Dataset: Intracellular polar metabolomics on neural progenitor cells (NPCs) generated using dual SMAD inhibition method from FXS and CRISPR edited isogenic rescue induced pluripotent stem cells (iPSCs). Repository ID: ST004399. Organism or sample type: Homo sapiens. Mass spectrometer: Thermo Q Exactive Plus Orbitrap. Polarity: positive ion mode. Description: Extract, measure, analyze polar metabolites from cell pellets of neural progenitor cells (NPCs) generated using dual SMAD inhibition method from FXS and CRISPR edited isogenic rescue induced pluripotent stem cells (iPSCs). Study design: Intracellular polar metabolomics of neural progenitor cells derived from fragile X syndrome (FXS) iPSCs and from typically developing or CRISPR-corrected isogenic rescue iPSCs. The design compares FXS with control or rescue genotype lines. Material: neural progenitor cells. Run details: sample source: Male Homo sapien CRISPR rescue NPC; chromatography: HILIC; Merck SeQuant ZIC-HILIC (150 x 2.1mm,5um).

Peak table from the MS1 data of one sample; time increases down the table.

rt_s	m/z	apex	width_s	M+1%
414	343.200	8.3e4	7	-
414	248.233	7.1e4	10	-
416	139.018	5.3e5	89	-
416	229.154	4.2e5	13	-
416	149.071	2.8e5	148	-
416	191.186	1.7e5	80	-
416	108.045	9.0e4	11	-
416	156.149	6.9e4	10	-
417	97.992	3.5e5	87	-
417	362.101	1.5e5	13	-
417	208.133	1.1e5	49	-
417	141.051	8.6e4	10	-
417	116.143	8.5e4	7	-
417	137.081	8.5e4	10	-
417	159.076	7.9e4	14	-
417	183.160	6.8e4	13	-
419	164.067	2.2e5	97	-
419	125.038	1.3e5	36	-
419	105.074	9.7e4	11	-
422	123.085	5.5e5	70	-
422	102.128	5.2e5	126	-
423	146.131	6.2e5	19	-
423	162.103	2.5e5	11	-
423	128.954	2.3e5	13	-
423	343.234	1.8e5	17	-
423	105.122	1.6e5	27	-
423	87.052	1.2e5	7	-
423	87.049	1.2e5	17	-
423	246.127	9.5e4	13	-
423	358.218	6.5e4	13	-
424	162.106	4.0e5	7	-
424	372.083	2.8e5	13	-
424	179.063	1.7e5	131	-
426	264.191	1.5e5	23	-
426	279.159	1.2e5	49	-
426	103.123	8.3e4	33	-
427	263.196	6.3e5	14	-
427	163.109	2.8e5	11	-
427	132.149	1.9e5	82	-
427	140.126	1.4e5	16	-
